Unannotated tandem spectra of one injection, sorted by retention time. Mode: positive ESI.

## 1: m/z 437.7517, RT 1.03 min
155.074 100
127.081 78
360.701 77
244.121 45
287.104 44
337.167 36
210.126 35
333.654 33
207.103 32
312.171 32
264.147 31
169.092 30
172.114 30
361.208 30

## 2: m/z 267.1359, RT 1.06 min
120.074 100
110.070 27
253.907 26
225.074 25
53.075 23
112.079 23
160.019 20
192.065 20
176.932 20
230.983 18
218.932 18
121.077 16
264.962 16
113.065 16

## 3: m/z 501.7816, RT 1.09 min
155.074 100
376.708 80
127.080 75
252.127 56
234.111 48
330.059 48
500.277 46
311.180 44
376.207 43
351.166 42
424.720 42
186.082 41
375.205 41
383.139 41

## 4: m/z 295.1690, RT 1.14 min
120.073 100
179.082 36
156.075 34
182.103 32
136.076 31
211.113 31
211.972 30
123.042 29
216.893 28
149.049 28
152.047 27
109.060 26
175.113 25
102.048 24

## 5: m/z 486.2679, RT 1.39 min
229.148 100
386.194 52
361.206 49
156.073 47
360.080 47
244.094 46
472.240 46
425.046 45
446.218 44
203.096 43
101.049 41
439.528 41
186.120 40
320.116 39

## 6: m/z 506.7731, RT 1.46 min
355.116 100
349.311 98
356.115 94
269.052 91
505.253 91
314.901 89
438.927 83
155.074 81
283.214 81
311.169 80
361.202 80
391.152 80
312.195 78
388.065 78

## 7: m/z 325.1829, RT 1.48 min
213.117 100
233.041 74
142.877 69
301.166 69
145.057 66
133.095 65
237.138 64
268.178 63
120.058 62
241.066 62
285.139 62
317.196 60
152.062 58
276.074 58

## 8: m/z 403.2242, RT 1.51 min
231.145 100
260.766 61
291.069 61
245.117 54
215.150 52
338.114 52
256.163 51
268.139 51
277.140 50
147.064 48
270.987 48
287.173 47
116.066 46
368.873 46

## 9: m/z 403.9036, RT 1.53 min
235.123 100
256.064 98
334.181 98
285.129 97
378.124 97
144.061 93
149.040 93
110.065 92
182.060 90
120.078 88
269.068 88
244.924 85
287.098 85
173.118 83

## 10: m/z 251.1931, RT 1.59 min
129.093 100
141.092 87
152.131 77
176.078 59
134.086 50
210.103 50
115.088 48
210.945 48
216.036 48
170.913 47
110.062 46
190.074 45
147.108 43
194.946 41

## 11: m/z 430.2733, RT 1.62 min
402.131 100
173.084 73
187.074 73
149.074 65
171.072 64
411.291 64
396.201 60
279.167 59
261.090 58
118.074 56
121.035 55
342.187 55
373.727 54
299.162 53

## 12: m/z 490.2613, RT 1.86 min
230.108 100
488.308 60
412.470 42
231.117 36
147.069 35
288.924 33
231.167 32
259.149 32
213.080 32
286.128 31
202.111 29
458.161 29
268.133 28
405.189 28

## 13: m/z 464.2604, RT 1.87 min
127.080 100
392.349 45
159.072 36
166.083 36
185.131 36
261.151 36
120.076 34
123.008 34
297.159 34
187.096 33
364.207 33
155.074 32
102.046 32
244.131 32

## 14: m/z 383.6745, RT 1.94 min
244.165 100
246.037 61
257.078 54
347.926 49
166.078 46
114.049 45
189.090 45
195.104 45
297.115 45
206.133 44
370.181 44
173.090 43
283.027 43
279.084 42

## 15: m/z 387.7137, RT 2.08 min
143.113 100
226.149 85
278.048 49
129.057 48
171.108 48
384.815 47
97.118 44
120.076 44
281.055 43
285.166 42
145.061 40
258.103 40
340.228 40
359.220 40

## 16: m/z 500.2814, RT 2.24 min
240.128 100
129.096 80
267.114 60
187.103 57
369.173 54
197.126 51
236.106 35
434.097 33
217.104 31
211.104 30
243.127 30
255.097 30
155.075 29
201.125 29

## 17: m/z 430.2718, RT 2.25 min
283.170 100
274.157 91
229.151 90
191.098 63
141.097 59
322.677 56
242.147 49
419.207 46
210.115 45
228.126 45
245.109 45
288.152 44
195.085 37
220.143 36

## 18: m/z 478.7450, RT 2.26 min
213.123 100
217.111 79
266.101 78
233.139 75
314.139 73
281.119 65
345.189 63
463.203 56
98.052 54
398.104 52
441.252 52
266.123 51
455.223 51
245.074 50

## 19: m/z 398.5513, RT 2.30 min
127.079 100
374.710 95
375.200 85
136.069 78
229.149 72
245.170 61
155.074 59
349.189 50
374.673 48
187.109 47
159.067 46
124.010 45
98.052 45
111.093 45

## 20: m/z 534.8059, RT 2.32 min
457.758 100
127.078 73
458.263 40
199.854 38
252.134 38
503.859 35
531.781 34
360.709 33
287.081 32
409.232 32
262.133 31
217.084 29
278.838 29
314.082 27

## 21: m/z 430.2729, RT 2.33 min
242.144 100
229.150 94
231.146 67
141.094 65
325.678 52
129.098 46
130.094 41
313.174 41
380.231 40
396.201 40
299.173 39
374.219 38
118.083 38
200.097 38

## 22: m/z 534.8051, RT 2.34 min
457.755 100
127.081 80
458.766 61
506.780 59
458.261 58
349.187 47
418.142 43
155.078 42
252.128 38
110.064 38
171.108 36
409.230 36
254.139 35
368.166 35

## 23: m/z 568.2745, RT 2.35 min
568.267 100
147.072 66
380.202 50
489.142 45
491.224 45
482.249 42
382.201 42
356.191 40
314.153 37
565.781 37
507.264 36
413.072 36
517.179 36
257.116 35

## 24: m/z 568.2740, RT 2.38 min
521.245 100
479.169 54
500.201 54
505.763 54
204.087 53
275.125 52
429.182 52
491.222 52
293.112 52
459.179 52
565.776 51
519.216 49
221.092 48
240.094 48

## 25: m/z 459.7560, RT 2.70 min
229.150 100
272.162 60
175.103 55
215.134 52
120.074 50
203.106 43
230.115 43
132.096 41
243.127 41
216.131 35
130.079 33
185.086 33
350.722 31
450.760 31

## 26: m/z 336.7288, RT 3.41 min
299.215 100
327.210 74
132.096 58
169.099 43
129.099 41
303.101 31
257.116 30
136.077 29
209.106 29
173.124 28
269.071 28
332.166 28
204.039 28
110.062 27

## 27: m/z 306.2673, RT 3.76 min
244.225 100
132.092 35
245.223 32
200.196 27
146.112 24
201.200 16
180.071 13
212.889 12
236.079 12
291.150 12
103.055 12
182.184 11
196.050 11
129.093 11

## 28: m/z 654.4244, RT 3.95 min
341.212 100
440.280 49
434.262 38
352.184 36
425.197 33
202.077 33
416.813 33
651.667 32
652.297 32
228.133 31
229.149 31
520.286 31
435.777 30
226.116 29

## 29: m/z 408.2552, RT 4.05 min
132.097 100
228.131 68
326.171 50
341.207 46
200.131 46
183.105 45
381.198 38
213.080 28
241.081 27
292.901 26
311.113 26
154.115 25
201.135 25
307.126 25

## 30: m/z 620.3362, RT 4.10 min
207.110 100
235.103 100
334.174 55
620.328 46
546.218 41
132.096 40
376.234 28
474.205 27
453.739 26
307.182 26
342.253 25
490.745 25
184.111 25
410.876 25

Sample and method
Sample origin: Homo sapiens
MS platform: maXis
Sample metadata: extract: ethyl acetate then methanol; clinical group: cystic fibrosis; material: sputum
Data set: Old Sputum Longitudinal
Tags: CF sputum
